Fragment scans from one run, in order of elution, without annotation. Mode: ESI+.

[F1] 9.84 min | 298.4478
[195.205] 0.73
[203.148] 0.66
[203.176] 0.56
[219.164] 0.67
[228.959] 0.59
[229.103] 0.56
[283.110] 0.56
[283.187] 1.00

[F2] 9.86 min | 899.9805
[161.054] 0.42
[201.050] 0.34
[226.950] 0.62
[230.119] 0.48
[244.137] 0.39
[295.127] 1.00
[297.183] 0.42
[343.192] 0.43
[363.191] 0.70
[425.259] 0.38
[447.244] 0.47
[449.300] 0.42
[463.247] 0.46
[464.245] 0.35
[530.303] 0.50
[599.371] 0.49
[681.415] 0.35
[897.534] 0.42

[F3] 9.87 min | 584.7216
[139.109] 0.07
[193.804] 0.06
[248.171] 0.07
[249.149] 0.10
[253.139] 0.06
[275.200] 0.18
[277.209] 0.06
[289.176] 0.53
[290.184] 0.06
[319.261] 0.11
[320.263] 0.06
[329.209] 0.51
[357.236] 0.16
[358.247] 0.10
[375.251] 0.08
[393.298] 0.07
[543.401] 1.00
[582.898] 0.08

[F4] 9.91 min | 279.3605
[95.085] 0.31
[109.100] 1.00
[123.116] 0.40
[137.134] 0.47
[149.131] 0.29
[161.135] 0.44
[163.145] 0.29
[165.126] 0.34
[173.133] 0.51
[179.142] 0.28
[181.127] 0.30
[191.147] 0.31
[195.136] 0.49
[209.153] 0.50
[219.174] 0.29
[223.167] 0.33
[244.215] 0.28
[261.223] 0.51

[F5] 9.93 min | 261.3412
[92.060] 0.25
[107.086] 0.20
[121.099] 0.39
[130.083] 0.25
[135.119] 0.22
[136.119] 0.30
[145.097] 0.25
[147.116] 0.32
[160.117] 0.21
[163.150] 0.38
[172.116] 0.21
[173.133] 0.43
[177.060] 0.19
[177.161] 0.20
[187.155] 0.22
[195.122] 0.19
[243.210] 1.00
[259.289] 0.38

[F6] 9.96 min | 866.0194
[158.969] 0.86
[171.120] 0.79
[172.122] 0.76
[189.015] 0.60
[200.943] 0.54
[247.131] 0.64
[251.141] 0.68
[340.966] 0.62
[375.919] 0.56
[385.233] 0.56
[388.854] 0.62
[396.269] 0.56
[471.103] 0.59
[592.832] 0.62
[626.903] 0.60
[643.439] 0.66
[863.492] 1.00
[864.061] 0.55

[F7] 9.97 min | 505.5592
[158.964] 0.64
[161.990] 0.52
[174.941] 0.48
[181.161] 0.52
[184.880] 0.56
[189.067] 0.51
[215.148] 0.69
[216.929] 0.50
[233.114] 0.54
[234.115] 1.00
[272.175] 0.57
[299.059] 0.48
[310.003] 0.61
[310.031] 0.49
[339.198] 0.64
[340.250] 0.50
[343.263] 0.93
[503.401] 0.49

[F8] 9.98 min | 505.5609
[227.049] 0.50
[232.146] 0.49
[233.148] 0.64
[234.123] 0.62
[234.152] 0.62
[255.168] 0.56
[265.128] 0.55
[270.196] 0.52
[303.892] 0.62
[320.864] 0.51
[351.234] 0.60
[414.299] 0.57
[417.326] 0.55
[437.229] 0.51
[465.169] 0.52
[502.377] 0.84
[503.281] 0.97
[503.320] 1.00

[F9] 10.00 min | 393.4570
[130.163] 0.87
[149.026] 0.66
[164.150] 0.70
[185.159] 0.66
[214.248] 0.59
[226.953] 0.66
[227.967] 0.67
[243.129] 0.70
[243.207] 0.64
[256.961] 0.64
[321.282] 0.60
[324.188] 0.71
[332.269] 0.59
[333.203] 0.66
[351.229] 0.64
[360.259] 0.59
[389.864] 0.73
[391.276] 1.00

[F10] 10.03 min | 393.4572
[119.085] 0.11
[149.023] 1.00
[161.065] 0.10
[167.029] 0.18
[167.048] 0.15
[173.004] 0.10
[217.044] 0.10
[243.936] 0.11
[259.932] 0.10
[279.155] 0.18
[315.920] 0.14
[327.117] 0.12
[329.103] 0.12
[332.193] 0.10
[352.077] 0.11
[352.219] 0.11
[375.251] 0.11
[379.233] 0.14

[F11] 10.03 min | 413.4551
[57.065] 0.26
[144.985] 0.34
[189.017] 0.22
[203.175] 0.19
[243.942] 0.25
[249.068] 0.22
[269.079] 0.20
[297.274] 0.24
[301.141] 1.00
[302.144] 0.24
[343.257] 0.89
[354.287] 0.19
[371.162] 0.32
[399.762] 0.20
[410.471] 0.42
[411.309] 0.26
[411.344] 0.25
[411.475] 0.22

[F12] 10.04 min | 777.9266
[158.965] 0.89
[185.140] 0.69
[215.990] 0.82
[217.170] 0.68
[226.950] 0.75
[260.889] 0.66
[333.670] 0.62
[343.883] 0.69
[355.224] 0.66
[376.263] 0.69
[385.246] 0.72
[385.277] 0.82
[388.278] 0.69
[413.261] 1.00
[430.909] 0.66
[583.915] 0.82
[642.890] 0.71
[690.519] 0.71

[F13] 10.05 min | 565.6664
[158.965] 0.12
[173.079] 0.10
[226.952] 0.13
[249.146] 1.00
[250.147] 0.20
[277.177] 0.19
[282.308] 0.08
[294.938] 0.10
[333.239] 0.29
[334.245] 0.10
[335.260] 0.08
[362.923] 0.18
[421.332] 0.06
[456.308] 0.06
[495.294] 0.07
[519.393] 0.07
[532.869] 0.06
[562.887] 0.06

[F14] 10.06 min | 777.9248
[122.102] 0.67
[172.110] 0.52
[217.144] 0.52
[221.116] 0.65
[226.951] 0.95
[293.175] 0.53
[300.969] 0.52
[305.174] 0.52
[315.223] 0.57
[337.895] 0.56
[359.281] 0.57
[385.245] 0.60
[413.258] 1.00
[566.897] 0.77
[576.124] 0.54
[613.442] 0.62
[627.412] 0.56
[775.453] 0.92

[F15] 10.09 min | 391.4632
[113.130] 0.06
[121.031] 0.05
[148.118] 0.05
[148.974] 0.04
[149.023] 1.00
[150.027] 0.13
[167.032] 0.37
[221.928] 0.05
[245.096] 0.04
[279.157] 0.11
[293.236] 0.05
[305.059] 0.04
[323.124] 0.04
[343.230] 0.05
[375.179] 0.05
[389.172] 0.08
[389.243] 0.06
[389.307] 0.08

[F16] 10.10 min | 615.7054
[120.952] 0.06
[135.114] 0.06
[233.118] 0.06
[234.167] 0.06
[279.208] 0.06
[313.178] 1.00
[314.178] 0.25
[383.254] 0.15
[384.269] 0.16
[385.268] 0.18
[386.274] 0.13
[483.782] 0.06
[519.355] 0.06
[569.417] 0.74
[570.422] 0.34
[571.434] 0.11
[613.339] 0.10
[613.479] 0.06

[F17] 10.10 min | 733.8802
[90.972] 0.33
[135.003] 0.34
[226.949] 1.00
[285.190] 0.35
[302.853] 0.31
[311.244] 0.32
[337.033] 0.42
[413.262] 0.40
[419.202] 0.36
[420.209] 0.32
[430.922] 0.35
[446.892] 0.32
[465.886] 0.34
[470.333] 0.32
[506.289] 0.33
[704.997] 0.37
[731.414] 0.40
[731.471] 0.33

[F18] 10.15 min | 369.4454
[85.089] 0.59
[105.068] 0.62
[132.067] 0.57
[137.075] 0.66
[181.089] 0.70
[208.128] 0.67
[235.915] 0.75
[283.259] 0.70
[287.204] 0.61
[292.304] 0.57
[296.187] 0.75
[305.185] 1.00
[333.274] 0.70
[367.268] 0.69

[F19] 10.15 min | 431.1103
[124.988] 0.09
[149.030] 0.12
[158.960] 0.17
[226.950] 1.00
[228.961] 0.09
[234.146] 0.08
[291.162] 0.09
[294.937] 0.10
[311.294] 0.10
[334.940] 0.14
[355.183] 0.09
[371.228] 0.08
[385.254] 0.09
[386.149] 0.09
[412.218] 0.08
[429.217] 0.09
[429.283] 0.15
[429.323] 0.14

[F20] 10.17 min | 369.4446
[130.983] 0.69
[140.155] 0.74
[181.078] 0.61
[184.892] 0.66
[188.854] 0.58
[215.175] 0.55
[232.977] 0.62
[233.073] 0.62
[236.031] 0.61
[241.154] 0.63
[283.265] 1.00
[289.183] 0.59
[301.715] 0.59
[309.247] 0.61
[321.033] 0.78
[341.879] 0.62
[353.318] 0.61
[367.108] 0.70

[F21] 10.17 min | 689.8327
[158.963] 0.77
[170.125] 0.85
[173.067] 0.55
[210.993] 0.63
[216.927] 0.83
[217.100] 0.85
[251.164] 0.61
[265.962] 1.00
[277.178] 0.70
[289.176] 0.56
[304.903] 0.72
[311.052] 0.63
[321.236] 0.70
[489.919] 0.58
[507.392] 0.70
[556.867] 0.86
[659.400] 0.56
[687.454] 0.99

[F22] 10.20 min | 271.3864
[69.944] 0.02
[101.060] 0.02
[103.075] 0.02
[117.093] 0.04
[131.109] 0.02
[145.120] 0.03
[153.127] 0.02
[159.138] 0.02
[168.151] 0.02
[173.151] 0.02
[209.185] 0.02
[209.974] 0.02
[228.894] 0.02
[229.216] 1.00
[230.219] 0.15
[231.222] 0.05
[247.226] 0.18
[248.232] 0.03

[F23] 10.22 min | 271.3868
[103.076] 0.01
[109.099] 0.01
[117.089] 0.01
[139.109] 0.01
[173.156] 0.01
[229.032] 0.01
[229.216] 1.00
[230.218] 0.19
[231.221] 0.02
[247.227] 0.12
[248.231] 0.03

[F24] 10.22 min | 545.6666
[104.088] 0.06
[131.108] 0.14
[146.125] 0.05
[188.166] 0.06
[191.174] 0.11
[199.154] 0.06
[212.209] 0.06
[226.957] 0.05
[229.216] 0.98
[229.906] 0.05
[230.220] 1.00
[231.227] 0.18
[247.227] 0.23
[248.203] 0.05
[248.230] 0.16
[272.271] 0.05
[277.217] 0.05
[478.789] 0.07

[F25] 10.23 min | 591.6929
[161.093] 0.06
[176.154] 0.04
[226.949] 0.04
[232.092] 0.04
[252.876] 0.04
[261.188] 0.05
[289.177] 1.00
[290.181] 0.19
[291.183] 0.06
[296.140] 0.04
[359.252] 0.24
[360.261] 0.18
[361.266] 0.16
[392.252] 0.04
[480.283] 0.05
[545.418] 0.83
[546.422] 0.23
[547.429] 0.14

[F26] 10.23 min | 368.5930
[121.099] 0.56
[145.102] 0.82
[181.799] 0.68
[246.126] 0.58
[288.037] 0.77
[290.168] 0.87
[300.959] 0.76
[324.320] 0.74
[327.186] 0.63
[341.144] 1.00
[367.054] 0.68

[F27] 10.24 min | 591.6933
[184.886] 0.04
[254.144] 0.04
[261.181] 0.04
[289.177] 1.00
[290.178] 0.16
[291.189] 0.06
[319.263] 0.04
[331.131] 0.04
[359.256] 0.17
[360.262] 0.14
[361.270] 0.08
[362.273] 0.08
[545.418] 0.88
[546.419] 0.34
[547.426] 0.09
[573.408] 0.04
[589.283] 0.04
[589.400] 0.04

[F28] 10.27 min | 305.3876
[105.071] 0.32
[107.084] 0.46
[109.100] 0.40
[109.938] 0.34
[111.048] 0.32
[131.086] 0.34
[133.101] 0.52
[145.102] 0.44
[165.077] 0.31
[177.160] 0.44
[189.166] 0.31
[221.153] 1.00
[235.170] 0.35
[246.856] 0.34
[269.222] 0.59
[287.241] 0.59
[288.238] 0.35
[303.192] 0.49

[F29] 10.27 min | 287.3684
[98.105] 0.06
[117.070] 0.10
[119.091] 0.06
[131.084] 0.07
[140.108] 0.07
[141.071] 0.08
[146.115] 0.07
[177.123] 0.08
[187.152] 0.08
[189.162] 0.06
[211.230] 0.07
[215.187] 0.06
[243.216] 0.07
[269.215] 0.10
[269.236] 0.13
[284.298] 0.06
[285.089] 0.06
[285.297] 1.00

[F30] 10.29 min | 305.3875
[123.125] 0.18
[133.103] 0.24
[135.114] 0.32
[136.124] 0.18
[149.030] 0.22
[153.087] 0.19
[187.149] 0.18
[193.121] 0.23
[205.162] 0.21
[208.145] 0.19
[210.162] 0.17
[221.150] 0.32
[245.225] 0.22
[265.219] 0.19
[269.228] 0.20
[287.235] 0.34
[303.144] 0.50
[303.192] 1.00

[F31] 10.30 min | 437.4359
[129.990] 0.25
[136.071] 0.25
[138.067] 0.20
[151.077] 0.31
[184.913] 0.29
[203.072] 0.22
[232.180] 0.26
[252.871] 0.37
[263.159] 0.23
[300.955] 0.22
[369.280] 1.00
[370.278] 0.68
[371.159] 0.30
[393.281] 0.27
[406.224] 0.34
[423.339] 0.27
[435.256] 0.31
[435.340] 0.21

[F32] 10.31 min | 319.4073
[136.077] 0.43
[151.148] 0.49
[154.077] 0.55
[165.171] 0.62
[182.102] 0.65
[184.890] 0.45
[197.131] 0.45
[208.951] 0.62
[235.126] 0.43
[237.184] 0.48
[249.913] 0.65
[279.231] 0.89
[307.164] 0.62
[317.133] 1.00

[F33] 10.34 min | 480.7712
[158.961] 0.45
[189.009] 0.43
[189.135] 0.40
[205.004] 0.47
[270.326] 0.46
[291.198] 0.42
[301.832] 0.40
[313.142] 0.42
[371.154] 0.45
[391.221] 0.71
[432.302] 0.65
[433.307] 0.51
[440.273] 0.62
[440.304] 0.44
[441.301] 1.00
[463.350] 0.41
[478.312] 0.43
[478.356] 0.43

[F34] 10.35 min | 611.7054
[124.052] 0.04
[158.968] 0.04
[192.111] 0.08
[211.099] 0.04
[233.120] 0.05
[267.215] 0.04
[270.978] 0.04
[317.271] 0.04
[319.261] 1.00
[320.262] 0.11
[371.250] 0.04
[377.263] 0.07
[464.383] 0.04
[474.944] 0.05
[569.416] 0.23
[570.418] 0.04
[609.399] 0.05
[609.463] 0.07

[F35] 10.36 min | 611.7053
[135.000] 0.04
[187.116] 0.04
[192.109] 0.04
[226.949] 0.05
[231.135] 0.05
[235.038] 0.04
[253.139] 0.05
[316.262] 0.04
[319.259] 1.00
[320.264] 0.11
[342.264] 0.04
[383.247] 0.05
[432.239] 0.05
[474.937] 0.05
[519.440] 0.05
[569.417] 0.20
[604.413] 0.04
[609.404] 0.08

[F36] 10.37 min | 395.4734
[101.001] 0.11
[124.079] 0.16
[157.125] 0.12
[257.091] 0.17
[262.888] 0.17
[313.174] 0.14
[319.261] 0.11
[329.236] 0.12
[333.233] 0.13
[336.294] 0.11
[341.168] 0.13
[351.230] 0.14
[357.141] 0.10
[393.210] 1.00
[393.306] 0.24

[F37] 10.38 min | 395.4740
[116.056] 0.06
[158.961] 0.06
[174.941] 0.06
[181.121] 0.06
[209.156] 0.09
[215.052] 0.08
[226.954] 0.08
[280.956] 0.07
[303.313] 0.06
[319.262] 0.12
[329.243] 0.06
[336.308] 0.06
[348.235] 0.06
[357.142] 0.08
[375.167] 0.06
[377.335] 0.08
[393.209] 1.00
[393.298] 0.13

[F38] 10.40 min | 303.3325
[117.074] 0.86
[147.083] 0.86
[152.008] 0.66
[240.234] 0.71
[248.127] 0.80
[259.207] 0.78
[259.938] 0.73
[263.159] 1.00
[301.130] 1.00

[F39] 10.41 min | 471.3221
[116.056] 0.12
[172.114] 0.59
[173.119] 0.36
[201.123] 0.13
[226.946] 0.31
[265.959] 0.22
[269.056] 0.12
[270.986] 0.16
[286.036] 0.18
[300.244] 0.13
[303.113] 0.13
[336.924] 0.14
[345.075] 0.12
[407.163] 0.13
[425.338] 0.14
[469.292] 0.35
[469.322] 0.33
[469.382] 1.00

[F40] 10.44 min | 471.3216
[51.043] 0.28
[116.052] 0.66
[156.062] 0.17
[172.114] 1.00
[197.970] 0.16
[227.210] 0.17
[262.172] 0.17
[265.970] 0.18
[268.276] 0.16
[271.024] 0.17
[313.181] 0.17
[345.282] 0.26
[427.359] 0.19
[428.289] 0.22
[457.396] 0.17
[468.293] 0.22
[469.287] 0.49
[469.383] 0.91

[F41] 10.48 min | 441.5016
[84.944] 0.50
[103.937] 0.47
[133.088] 0.50
[237.098] 0.46
[243.935] 0.53
[251.116] 0.44
[303.064] 0.45
[308.900] 0.45
[308.973] 0.44
[315.157] 0.83
[316.170] 0.46
[351.196] 0.46
[357.149] 1.00
[363.361] 0.55
[371.163] 0.67
[384.289] 0.45
[438.241] 0.59
[439.277] 0.50

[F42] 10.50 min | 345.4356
[107.963] 0.23
[128.897] 0.29
[135.005] 0.31
[136.075] 0.32
[159.117] 0.31
[187.108] 0.24
[198.116] 0.25
[233.154] 0.24
[266.166] 0.24
[276.042] 0.31
[289.988] 0.28
[301.922] 0.39
[303.192] 0.24
[327.196] 0.28
[343.124] 0.20
[343.223] 1.00
[343.266] 0.28

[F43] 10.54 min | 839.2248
[158.963] 0.13
[218.924] 0.08
[226.951] 1.00
[271.017] 0.08
[294.933] 0.11
[328.922] 0.09
[362.926] 0.09
[423.306] 0.07
[426.254] 0.07
[430.908] 0.22
[441.301] 0.08
[479.271] 0.08
[566.886] 0.14
[634.876] 0.11
[654.493] 0.10
[702.883] 0.13
[703.879] 0.08
[771.464] 0.08

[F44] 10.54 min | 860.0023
[161.128] 0.03
[200.958] 0.03
[218.921] 0.02
[226.951] 0.09
[232.152] 0.02
[315.152] 0.04
[326.991] 0.03
[430.904] 0.03
[439.296] 0.03
[441.298] 1.00
[442.301] 0.39
[443.310] 0.04
[459.309] 0.03
[517.710] 0.02
[545.999] 0.02
[661.822] 0.02
[669.898] 0.03
[680.838] 0.02

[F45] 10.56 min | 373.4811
[109.105] 0.13
[121.101] 0.18
[133.101] 0.18
[137.131] 0.12
[145.102] 0.13
[167.102] 0.13
[169.101] 0.17
[171.119] 0.14
[233.145] 0.21
[247.171] 0.14
[271.241] 0.26
[289.214] 0.16
[295.244] 0.22
[313.252] 0.38
[314.255] 0.13
[331.260] 1.00
[332.148] 0.13
[371.159] 0.16

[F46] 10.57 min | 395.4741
[127.040] 0.09
[143.089] 0.06
[158.961] 0.06
[164.880] 0.05
[167.079] 0.05
[199.968] 0.05
[226.953] 0.11
[229.158] 0.06
[231.129] 0.07
[257.963] 0.06
[265.955] 0.10
[315.297] 0.06
[325.051] 0.07
[332.258] 0.06
[333.278] 0.06
[367.214] 0.07
[393.209] 1.00
[393.291] 0.09

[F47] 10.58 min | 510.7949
[133.092] 0.12
[166.088] 0.12
[239.966] 0.12
[247.133] 0.11
[248.137] 0.12
[254.290] 0.18
[306.892] 0.16
[319.256] 0.20
[425.232] 0.12
[432.293] 0.11
[441.299] 1.00
[442.298] 0.47
[471.098] 0.13
[489.813] 0.11
[492.545] 0.11
[507.342] 0.20
[508.337] 0.12
[508.818] 0.11

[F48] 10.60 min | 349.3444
[128.955] 0.39
[160.130] 0.40
[170.993] 0.60
[208.170] 0.38
[215.155] 0.46
[264.931] 0.40
[268.114] 0.42
[275.154] 0.48
[281.013] 0.39
[307.258] 1.00
[329.114] 0.42
[332.149] 0.53
[339.822] 0.52
[347.126] 0.43
[347.217] 0.69

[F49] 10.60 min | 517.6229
[130.042] 0.07
[158.963] 0.10
[226.951] 0.16
[253.046] 0.15
[287.196] 0.12
[289.177] 0.83
[290.181] 0.26
[301.209] 0.20
[315.227] 0.13
[329.208] 1.00
[330.211] 0.18
[331.211] 0.09
[357.238] 0.13
[358.247] 0.15
[360.268] 0.07
[375.254] 0.08
[441.297] 0.15
[473.332] 0.07

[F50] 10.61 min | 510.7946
[130.965] 0.09
[160.079] 0.11
[221.223] 0.10
[224.129] 0.10
[227.946] 0.10
[255.281] 0.09
[257.273] 0.09
[275.202] 0.13
[289.168] 0.10
[332.221] 0.09
[366.901] 0.10
[441.298] 1.00
[442.299] 0.22
[470.376] 0.11
[471.110] 0.13
[472.998] 0.10
[507.324] 0.19
[508.333] 0.14

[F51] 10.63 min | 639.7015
[178.097] 0.34
[219.104] 0.44
[226.956] 0.34
[235.127] 0.34
[253.144] 0.41
[255.167] 0.32
[255.228] 0.45
[283.260] 1.00
[341.246] 0.34
[434.940] 0.34
[473.201] 0.36
[538.315] 0.40
[569.309] 0.48
[595.436] 0.84
[596.435] 0.51
[597.443] 0.65
[597.502] 0.34
[635.716] 0.36

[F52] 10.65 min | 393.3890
[105.072] 0.67
[107.965] 0.58
[135.005] 0.63
[149.020] 0.55
[150.020] 0.51
[158.961] 1.00
[180.979] 0.54
[226.956] 0.58
[232.180] 0.62
[237.148] 0.59
[259.134] 0.51
[325.074] 0.53
[330.700] 0.50
[331.239] 0.53
[373.243] 0.55
[377.297] 0.58
[378.040] 0.78
[391.243] 0.99

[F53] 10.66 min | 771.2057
[158.965] 0.35
[219.130] 0.14
[226.952] 1.00
[229.155] 0.14
[270.975] 0.15
[362.929] 0.26
[398.319] 0.12
[430.911] 0.63
[441.297] 0.14
[457.277] 0.14
[498.899] 0.35
[500.909] 0.12
[540.379] 0.11
[566.889] 0.33
[634.868] 0.15
[703.466] 0.12
[735.958] 0.13
[769.426] 0.12

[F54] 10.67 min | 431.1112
[131.086] 0.05
[149.023] 0.04
[158.963] 0.16
[158.996] 0.04
[195.994] 0.04
[226.950] 1.00
[228.954] 0.07
[259.096] 0.04
[294.940] 0.06
[298.022] 0.04
[311.308] 0.08
[325.895] 0.05
[363.245] 0.05
[389.350] 0.05
[398.320] 0.06
[415.253] 0.06
[428.283] 0.12
[429.324] 0.12

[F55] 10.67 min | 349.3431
[122.095] 0.88
[171.139] 1.00
[199.103] 0.68
[223.103] 0.82
[245.150] 0.60
[285.107] 0.80
[311.150] 0.83
[347.145] 0.85
[347.182] 0.63
[347.227] 0.65
[347.260] 0.75

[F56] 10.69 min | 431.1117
[123.084] 0.05
[149.023] 0.05
[150.028] 0.05
[150.128] 0.05
[158.966] 0.11
[159.966] 0.09
[160.047] 0.05
[160.972] 0.05
[179.153] 0.05
[208.967] 0.05
[226.951] 1.00
[227.953] 0.11
[322.982] 0.07
[415.251] 0.09
[416.255] 0.06
[428.369] 0.06
[429.296] 0.05
[429.324] 0.13

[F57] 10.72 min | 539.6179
[203.103] 0.48
[204.108] 0.12
[221.113] 0.10
[248.177] 0.10
[265.953] 0.12
[289.174] 0.15
[290.178] 0.11
[329.208] 1.00
[330.212] 0.31
[357.251] 0.12
[358.245] 0.21
[359.253] 0.15
[360.261] 0.11
[492.561] 0.10
[536.581] 0.14
[536.621] 0.11
[537.349] 0.10
[537.607] 0.10

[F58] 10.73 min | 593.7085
[173.077] 0.23
[249.146] 0.25
[250.149] 0.16
[253.140] 0.15
[255.163] 0.11
[263.162] 0.25
[277.176] 1.00
[282.312] 0.15
[291.193] 0.12
[305.211] 0.14
[319.228] 0.12
[361.270] 0.44
[362.265] 0.20
[421.325] 0.12
[525.293] 0.18
[525.358] 0.11
[591.372] 0.15
[591.890] 0.11

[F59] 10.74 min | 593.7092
[173.078] 0.17
[207.135] 0.20
[208.139] 0.15
[249.143] 0.20
[253.144] 0.13
[254.138] 0.10
[277.177] 1.00
[278.178] 0.39
[305.215] 0.13
[322.868] 0.10
[361.270] 0.20
[362.271] 0.11
[363.285] 0.11
[407.316] 0.11
[421.328] 0.21
[422.341] 0.17
[450.395] 0.10
[461.355] 0.13

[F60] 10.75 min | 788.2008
[158.964] 0.16
[226.951] 0.54
[237.161] 0.08
[243.933] 0.14
[265.975] 0.09
[294.940] 0.10
[362.927] 0.09
[379.915] 0.09
[441.301] 1.00
[442.302] 0.38
[443.306] 0.13
[515.897] 0.17
[566.193] 0.08
[566.889] 0.15
[583.859] 0.09
[651.865] 0.08
[785.508] 0.10
[786.544] 0.09

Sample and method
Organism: Cyanobacteria
Acquired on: maXis
Preparation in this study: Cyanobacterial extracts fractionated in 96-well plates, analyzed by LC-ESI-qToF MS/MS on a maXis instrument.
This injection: method: LC-ESI-qToF MS/MS, maXis
Project: Cyanobacteria
